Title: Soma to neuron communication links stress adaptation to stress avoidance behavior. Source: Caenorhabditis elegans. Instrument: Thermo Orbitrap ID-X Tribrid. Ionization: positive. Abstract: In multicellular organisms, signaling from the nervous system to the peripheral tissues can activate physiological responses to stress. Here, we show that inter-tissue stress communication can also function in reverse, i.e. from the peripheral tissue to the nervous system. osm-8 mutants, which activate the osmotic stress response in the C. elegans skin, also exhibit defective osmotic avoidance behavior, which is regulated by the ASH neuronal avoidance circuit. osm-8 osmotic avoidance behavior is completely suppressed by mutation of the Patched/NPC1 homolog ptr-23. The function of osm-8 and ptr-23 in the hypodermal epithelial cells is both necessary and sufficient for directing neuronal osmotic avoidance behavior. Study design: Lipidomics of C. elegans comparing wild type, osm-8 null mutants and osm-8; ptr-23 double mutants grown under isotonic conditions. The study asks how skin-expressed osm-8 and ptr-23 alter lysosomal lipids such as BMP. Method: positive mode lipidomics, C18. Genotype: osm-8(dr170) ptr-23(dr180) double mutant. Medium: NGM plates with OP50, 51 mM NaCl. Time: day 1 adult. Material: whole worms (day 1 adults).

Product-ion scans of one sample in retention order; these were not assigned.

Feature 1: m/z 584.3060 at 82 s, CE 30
63.2984/63
89.0597/100
133.0855/83
174.7619/65

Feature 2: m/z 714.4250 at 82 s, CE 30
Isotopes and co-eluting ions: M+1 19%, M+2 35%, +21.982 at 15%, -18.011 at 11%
86.0968/3
123.1162/7
159.0661/3
166.1591/3
184.0526/5
184.0733/100
216.1229/38
217.1267/13
298.2018/13
299.2065/6
499.3009/6
500.3081/4
567.3566/3
714.4234/20

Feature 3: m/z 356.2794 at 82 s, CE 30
58.0824/55
73.9284/60
87.0440/70
88.1121/100
102.1278/66
356.2826/62

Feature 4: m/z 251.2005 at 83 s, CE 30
52.6065/31
55.6927/27
56.2076/29
114.3372/29
123.0809/44
151.1119/100
251.2018/77

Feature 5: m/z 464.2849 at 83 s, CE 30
88.1119/67
97.0646/52
123.1172/75
145.8287/48
159.0647/100
184.1337/50
216.1232/85

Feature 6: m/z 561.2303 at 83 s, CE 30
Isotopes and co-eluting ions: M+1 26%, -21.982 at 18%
88.1123/10
108.8718/7
152.9363/7
184.0733/10
225.1127/19
249.9166/9
489.2084/10
561.2288/100

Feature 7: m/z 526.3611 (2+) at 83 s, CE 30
123.1167/16
184.1694/12
202.1068/10
284.1851/7
334.7279/11
375.7666/23
376.2686/11
385.2708/9
485.2852/6
526.3612/100
567.3649/6
585.3738/7
868.5527/38
869.5535/17

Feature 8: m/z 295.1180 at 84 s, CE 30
83.0489/22
95.0855/26
109.1012/32
123.0805/25
123.1168/55
133.0646/25
149.1325/33
277.2153/31
295.1151/100

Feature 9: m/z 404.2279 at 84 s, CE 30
88.1120/82
97.0652/40
107.0966/36
121.1013/33
163.8291/32
331.1304/100

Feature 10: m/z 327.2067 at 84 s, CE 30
88.1124/22
123.0807/25
133.0757/28
195.0543/15
327.2085/100

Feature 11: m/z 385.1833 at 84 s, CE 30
88.1123/67
97.0647/70
102.0914/88
109.0641/72
119.0856/90
123.0410/64
123.1168/100

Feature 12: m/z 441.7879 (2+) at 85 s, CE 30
102.0912/100
123.1167/39
202.1072/21
216.1228/63
234.1775/15
284.1851/16
334.7278/62
335.2294/19
441.7881/89
485.2843/18
585.3740/29
586.3796/7
699.4074/30
700.4108/10

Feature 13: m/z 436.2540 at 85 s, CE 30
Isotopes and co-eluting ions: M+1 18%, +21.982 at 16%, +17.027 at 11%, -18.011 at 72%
56.0178/74
98.1294/65
113.0598/100
129.1458/63
132.9302/59
303.1201/99
366.4219/63
390.1888/97

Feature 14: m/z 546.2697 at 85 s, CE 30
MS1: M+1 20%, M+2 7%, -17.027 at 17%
84.8924/4
88.1119/6
115.0390/10
119.0851/100

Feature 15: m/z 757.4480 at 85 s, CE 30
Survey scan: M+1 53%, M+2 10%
81.0944/8
84.0811/11
123.1172/10
159.0656/18
166.1601/8
184.0739/41
216.1230/100
245.1517/8
285.1802/10
290.8581/7
298.2020/32
342.2269/14
504.5792/8
757.4473/63

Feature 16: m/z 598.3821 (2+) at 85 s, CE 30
184.1707/25
202.1071/15
406.7491/11
407.2528/15
447.7885/30
448.2953/20
548.3378/33
548.8423/22
598.3832/100
649.2613/9
729.4214/11
1011.9271/9

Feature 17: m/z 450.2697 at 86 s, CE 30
88.1121/71
95.0858/42
97.0651/55
99.0440/54
119.0853/100
175.9076/41

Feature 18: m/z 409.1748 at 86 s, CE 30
63.0491/72
109.1009/90
123.1180/64
344.1478/72
409.1775/100

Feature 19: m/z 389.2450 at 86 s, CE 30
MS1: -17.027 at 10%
99.0451/8
109.9188/7
184.1693/100
185.1728/73

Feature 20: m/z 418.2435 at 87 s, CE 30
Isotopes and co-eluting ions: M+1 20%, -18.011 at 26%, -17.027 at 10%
53.9026/49
54.0008/49
59.0601/53
88.0360/45
88.1119/86
97.0653/73
112.8477/48
119.0855/90
120.0884/100

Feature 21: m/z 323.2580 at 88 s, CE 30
83.0493/87
109.1011/64
111.0802/77
118.9013/50
123.1173/61
135.1173/76
137.1322/59
305.2479/100
323.2613/87

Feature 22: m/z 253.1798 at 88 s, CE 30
104.0425/59
113.0596/78
121.1012/99
123.1168/100
125.0957/65
135.1167/64
137.0963/86
137.1335/70
253.1836/75

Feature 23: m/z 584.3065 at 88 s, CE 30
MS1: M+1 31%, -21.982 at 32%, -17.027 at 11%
76.9431/71
89.0595/100
133.0858/70
331.6730/53
521.8872/62

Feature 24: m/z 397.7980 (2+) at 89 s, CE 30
88.1123/27
119.0853/100
121.1013/13
123.1169/33
154.4552/12
246.2934/14
247.2031/40
347.7505/45
348.2571/30
397.7964/93
727.0266/15
795.8409/14

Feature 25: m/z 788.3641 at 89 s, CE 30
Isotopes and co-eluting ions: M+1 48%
107.0369/5
175.0339/5
184.0729/43
209.0598/100
253.0851/10

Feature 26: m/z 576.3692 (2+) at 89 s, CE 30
123.1168/20
140.1430/15
196.1487/12
202.1073/63
246.1328/16
299.4525/11
312.7162/18
485.2854/24
576.3684/100
968.5591/14

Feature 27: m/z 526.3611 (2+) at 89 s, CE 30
123.1167/11
184.1695/12
202.1073/7
284.1855/5
334.7279/12
375.7667/28
376.2681/11
476.3169/14
476.8186/7
485.2849/6
526.3612/100
585.3747/8
868.5531/25
869.5555/12

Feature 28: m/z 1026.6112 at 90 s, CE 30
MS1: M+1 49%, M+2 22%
114.0688/7
123.1164/10
166.1598/7
184.1691/43
216.1232/36
298.2021/11
360.1648/8
385.2679/14
429.2247/16
529.3104/7
643.3426/14
668.4510/7
926.5239/19
1026.6093/100

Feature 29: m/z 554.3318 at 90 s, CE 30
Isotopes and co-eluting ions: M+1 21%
64.2728/5
64.2976/4
70.5115/4
88.1119/100
164.5149/5
231.9551/5

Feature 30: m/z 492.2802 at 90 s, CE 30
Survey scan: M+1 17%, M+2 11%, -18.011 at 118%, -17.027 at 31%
88.1124/30
97.0649/33
184.0732/100
363.1722/27

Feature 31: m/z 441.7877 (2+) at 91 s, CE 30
102.0911/100
123.1166/46
202.1071/26
216.1228/73
234.1774/17
284.1855/19
334.7273/63
335.2289/21
441.7877/82
485.2853/19
585.3738/28
586.3778/8
699.4041/35
700.4078/12

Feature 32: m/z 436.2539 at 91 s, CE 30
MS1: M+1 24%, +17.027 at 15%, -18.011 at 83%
97.0646/86
113.0601/69
335.0957/46
390.1935/100
403.7303/48

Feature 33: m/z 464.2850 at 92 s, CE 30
83.1178/29
93.9789/28
97.0651/37
123.1166/48
146.1181/100
185.1329/29
216.1233/66
224.0657/36
356.7409/58

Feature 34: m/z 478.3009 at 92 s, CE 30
56.0667/12
59.0604/14
119.0853/100
120.0570/15

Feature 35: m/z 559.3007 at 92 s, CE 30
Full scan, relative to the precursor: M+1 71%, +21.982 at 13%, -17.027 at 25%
61.6946/7
62.3773/8
84.9143/8
128.0703/100
146.8217/8

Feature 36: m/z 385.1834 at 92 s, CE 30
52.9301/55
59.0605/59
88.1117/67
97.0646/71
102.0913/80
109.0642/71
109.1007/71
123.0415/100
123.0818/68
123.1170/65
125.8623/65
138.0943/49
143.0102/53
184.0746/81

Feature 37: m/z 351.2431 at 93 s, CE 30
74.8835/29
102.0913/95
111.0805/36
123.1166/60
167.1411/29
193.1394/100
202.1067/55

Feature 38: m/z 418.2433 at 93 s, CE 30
71.0489/55
77.9533/42
88.1122/100
101.0598/54
120.0887/49
161.9949/42
263.0974/43

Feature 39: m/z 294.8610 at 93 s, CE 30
57.0700/47
99.0440/53
123.0805/94
123.1171/67
137.0965/64
202.1070/52
221.1188/66
277.2173/100

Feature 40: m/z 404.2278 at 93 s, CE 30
64.0847/29
88.1119/100
157.0850/27
325.1516/26

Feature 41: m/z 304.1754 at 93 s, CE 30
91.0542/70
99.0442/37
101.0597/33
148.8125/29
212.2378/100

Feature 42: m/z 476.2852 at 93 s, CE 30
51.9290/90
114.9960/81
144.0609/91
291.2842/100

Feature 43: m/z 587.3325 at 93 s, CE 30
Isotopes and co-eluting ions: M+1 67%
73.9686/6
94.5832/6
128.0704/100

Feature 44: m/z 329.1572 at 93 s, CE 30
66.9587/54
109.1011/63
123.0413/69
123.0797/63
137.0567/59
183.0629/61
209.0963/100
228.8911/52
234.8497/48
255.1229/61
299.3009/56

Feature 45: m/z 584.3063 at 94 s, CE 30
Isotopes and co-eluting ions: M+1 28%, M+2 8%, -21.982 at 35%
64.8630/70
65.9932/68
86.3997/83
90.2623/77
117.5911/82
131.9053/96
150.3850/83
325.5501/100
475.5699/80

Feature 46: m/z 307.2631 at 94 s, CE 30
66.0048/56
139.1116/66
149.1322/97
153.1282/85
167.1424/64
219.1387/65
224.9894/56
307.2662/100

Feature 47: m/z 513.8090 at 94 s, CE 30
88.1119/60
100.1122/37
123.1171/96
159.0649/59
216.1236/88
285.1815/55
306.1947/33
334.7290/100
360.1632/71
363.2169/45
446.2390/33
449.6530/33
485.2874/38
513.8115/64

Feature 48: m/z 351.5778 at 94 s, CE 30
102.0911/55
123.0806/58
123.1169/100
193.1394/99
202.1069/45
233.0032/41

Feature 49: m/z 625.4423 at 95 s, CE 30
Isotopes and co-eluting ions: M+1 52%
84.0803/36
88.1119/41
184.0735/73
354.4316/26
625.4365/100

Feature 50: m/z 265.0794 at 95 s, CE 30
123.1166/11
265.0778/100

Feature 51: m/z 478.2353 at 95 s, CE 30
69.6062/7
97.0646/8
98.2360/7
119.0853/100
135.0805/10
222.3067/7
321.4252/6

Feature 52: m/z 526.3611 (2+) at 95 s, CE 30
123.1168/10
184.1697/12
202.1071/8
334.7268/12
335.2290/6
375.7675/28
376.2688/10
385.2702/7
476.3175/13
485.2873/7
526.3615/100
585.3757/7
868.5564/27
869.5498/10

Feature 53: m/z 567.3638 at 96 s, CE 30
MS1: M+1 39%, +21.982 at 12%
84.0806/9
115.9328/8
123.1172/17
170.0479/9
181.1546/9
202.1088/12
284.1889/9
485.2877/38
493.4064/10
536.0923/10
567.3676/100

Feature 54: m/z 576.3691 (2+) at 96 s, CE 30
123.1171/23
202.1079/48
284.1849/12
334.7266/14
375.7652/11
425.7764/9
476.3171/36
476.8192/17
485.2863/10
576.3698/100
645.4313/10
768.4756/16
868.5561/13
968.5634/24

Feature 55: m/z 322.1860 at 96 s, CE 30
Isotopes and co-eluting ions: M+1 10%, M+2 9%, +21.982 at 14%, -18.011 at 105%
51.7391/95
76.7414/76
106.7806/83
111.0801/100
210.3280/85

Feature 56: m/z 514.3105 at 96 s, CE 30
88.1120/42
123.1170/100
159.0659/46
202.1079/70
284.6841/76
285.1858/77
334.7279/96
360.1638/66
514.3106/39

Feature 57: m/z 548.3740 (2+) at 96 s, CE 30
123.0807/25
146.1168/23
161.0043/21
334.9500/24
397.7789/29
449.4549/21
548.3805/100

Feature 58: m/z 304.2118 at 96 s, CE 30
62.5853/64
93.6288/54
113.0594/100

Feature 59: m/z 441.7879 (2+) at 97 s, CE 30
102.0912/23
123.1167/39
184.1693/14
202.1073/19
216.1228/71
284.1856/15
284.6832/26
291.1936/14
334.7277/67
335.2289/24
391.7434/25
441.7880/100
485.2857/16
585.3746/32

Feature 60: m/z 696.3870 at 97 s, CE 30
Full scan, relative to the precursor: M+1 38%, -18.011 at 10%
86.0965/3
184.0732/100
696.3945/3

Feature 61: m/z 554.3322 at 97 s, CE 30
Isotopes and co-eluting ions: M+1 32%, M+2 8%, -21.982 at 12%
74.2243/4
88.1119/100
113.4485/4
118.0128/4
126.3857/4
232.0148/4

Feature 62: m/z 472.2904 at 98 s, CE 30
59.0602/100
59.2315/17
63.1004/13
64.3438/14
72.6279/12
134.5510/12
216.1226/24
331.1312/20

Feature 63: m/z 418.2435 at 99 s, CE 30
59.0607/64
88.1120/100
99.0438/66
123.0800/54

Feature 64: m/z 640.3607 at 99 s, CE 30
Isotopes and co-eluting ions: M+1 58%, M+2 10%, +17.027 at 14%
184.0732/100
640.3618/2

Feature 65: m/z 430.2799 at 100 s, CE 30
88.1118/97
99.0801/53
102.0911/100
118.0225/35
123.1169/88
129.0103/43
133.0646/39
216.1248/64
312.7115/50
341.1954/56
352.1739/38

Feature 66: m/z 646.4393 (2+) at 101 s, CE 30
140.1438/16
184.0739/40
202.1077/12
284.1864/10
341.2449/33
375.7672/18
423.3258/9
476.3193/31
476.8191/20
524.5813/9
646.4407/100
868.5512/18
1107.7020/17
1108.7048/14

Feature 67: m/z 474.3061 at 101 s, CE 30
59.0603/90
88.1122/100
109.1024/39
119.0861/56
177.9559/41
211.1338/50
271.8914/33
379.9203/40
457.2722/42

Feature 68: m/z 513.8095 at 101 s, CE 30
59.0604/61
88.1117/61
119.0861/61
123.0420/75
450.6589/59
455.2198/100

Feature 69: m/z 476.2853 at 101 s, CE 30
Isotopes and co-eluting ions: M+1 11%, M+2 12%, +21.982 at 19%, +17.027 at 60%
53.1581/85
64.0702/78
87.6909/79
131.4147/91
147.3779/75
172.8171/100
175.5684/84
308.6226/89
472.9666/82

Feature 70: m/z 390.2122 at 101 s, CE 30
88.1120/100
97.0653/59
111.1170/91
145.1340/43
175.1009/41
184.1697/83
185.1732/70
198.8601/43
381.2733/44

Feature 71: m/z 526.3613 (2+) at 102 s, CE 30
123.1168/6
184.1696/14
202.1072/6
284.6824/6
325.7220/10
334.7280/15
375.7670/37
376.2687/14
456.3008/7
476.3171/31
476.8181/15
526.3615/100
585.3765/9
868.5492/7

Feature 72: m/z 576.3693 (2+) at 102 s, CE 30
166.1591/15
170.2814/10
190.5337/10
202.1083/43
231.2287/10
284.1844/14
375.7664/16
425.7768/20
476.3201/45
476.8200/15
485.2841/16
576.3710/100
868.5591/11
1082.5271/13

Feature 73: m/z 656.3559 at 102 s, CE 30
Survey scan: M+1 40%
105.6883/3
107.2888/3
150.7810/3
172.2373/4
184.0731/100
221.1198/3
656.3618/4

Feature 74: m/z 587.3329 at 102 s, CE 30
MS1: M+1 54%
81.5385/9
128.0705/100
338.1373/8

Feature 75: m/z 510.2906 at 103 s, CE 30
59.9142/73
88.1122/89
104.0853/82
225.1130/100

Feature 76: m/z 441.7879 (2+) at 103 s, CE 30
119.0854/15
123.1166/33
184.1331/14
202.1071/18
216.1229/61
234.1770/14
284.6834/43
285.1843/17
334.7276/92
335.2299/26
391.7439/29
392.2449/14
441.7881/100
585.3751/27

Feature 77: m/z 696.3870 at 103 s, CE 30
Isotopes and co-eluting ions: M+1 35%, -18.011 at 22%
86.0964/3
184.0732/100

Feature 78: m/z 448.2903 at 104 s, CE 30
74.1020/24
88.1118/100
107.0860/27
107.1329/25
146.9518/24
184.0743/31
256.1251/27

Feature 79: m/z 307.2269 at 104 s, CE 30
64.6815/82
71.7080/71
74.8702/86
95.0853/100
132.8011/78
202.3242/81
236.1364/77

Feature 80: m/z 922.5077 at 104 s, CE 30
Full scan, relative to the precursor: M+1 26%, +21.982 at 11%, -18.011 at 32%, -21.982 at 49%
125.0006/3
184.0732/100
185.0764/2

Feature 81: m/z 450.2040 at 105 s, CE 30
63.7486/4
66.7668/4
74.2855/4
88.1120/15
111.4106/5
116.8037/5
119.0853/100
129.6893/5
135.0809/10
223.2959/5

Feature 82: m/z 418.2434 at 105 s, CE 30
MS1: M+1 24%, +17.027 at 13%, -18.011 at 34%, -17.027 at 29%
52.8322/39
70.4306/39
88.1117/100
103.3742/42
123.0806/49

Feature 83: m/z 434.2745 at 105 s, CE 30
88.1121/7
97.0645/6
119.0854/100
120.0887/33

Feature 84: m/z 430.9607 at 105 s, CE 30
55.8958/27
71.9669/29
88.1122/34
102.0913/100
123.1169/73
133.0648/28
172.0843/30
202.1079/75
212.1647/31
248.9711/33
312.7129/48
313.2153/36

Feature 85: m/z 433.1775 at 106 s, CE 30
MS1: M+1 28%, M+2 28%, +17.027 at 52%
119.0853/100
120.0888/2

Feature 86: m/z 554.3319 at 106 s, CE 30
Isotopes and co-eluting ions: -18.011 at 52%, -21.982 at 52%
63.9964/31
88.1122/100
95.0859/38
141.8153/35
176.0998/38
396.3203/44

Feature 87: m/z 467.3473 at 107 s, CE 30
60.9091/10
84.0805/46
141.9061/9
166.1593/32
183.0115/13
184.0742/26
184.1712/15
467.3520/100

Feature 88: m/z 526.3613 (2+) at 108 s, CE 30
184.1694/14
284.6833/8
325.7224/8
334.7277/20
335.2295/6
375.7669/32
376.2686/12
426.2724/6
456.3013/6
476.3170/35
476.8181/16
526.3615/100
585.3741/7
868.5530/6

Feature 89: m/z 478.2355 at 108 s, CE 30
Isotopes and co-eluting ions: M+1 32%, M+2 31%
88.1119/2
97.0649/2
99.0439/2
119.0853/100
120.0573/12
135.0807/5
306.2799/6
313.6904/2
433.1793/5
444.0901/2

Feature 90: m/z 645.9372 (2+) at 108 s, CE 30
140.1433/12
184.0728/51
202.1067/9
284.1872/9
341.2428/23
375.7682/17
476.3183/37
485.2898/11
495.3444/14
517.3660/9
645.9364/100
868.5522/11
1107.7148/22
1108.6973/8

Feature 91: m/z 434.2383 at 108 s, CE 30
88.1120/3
97.0650/3
113.0593/3
119.0853/100
120.0887/35
125.9798/2
135.0805/2
184.0726/2
404.2642/2
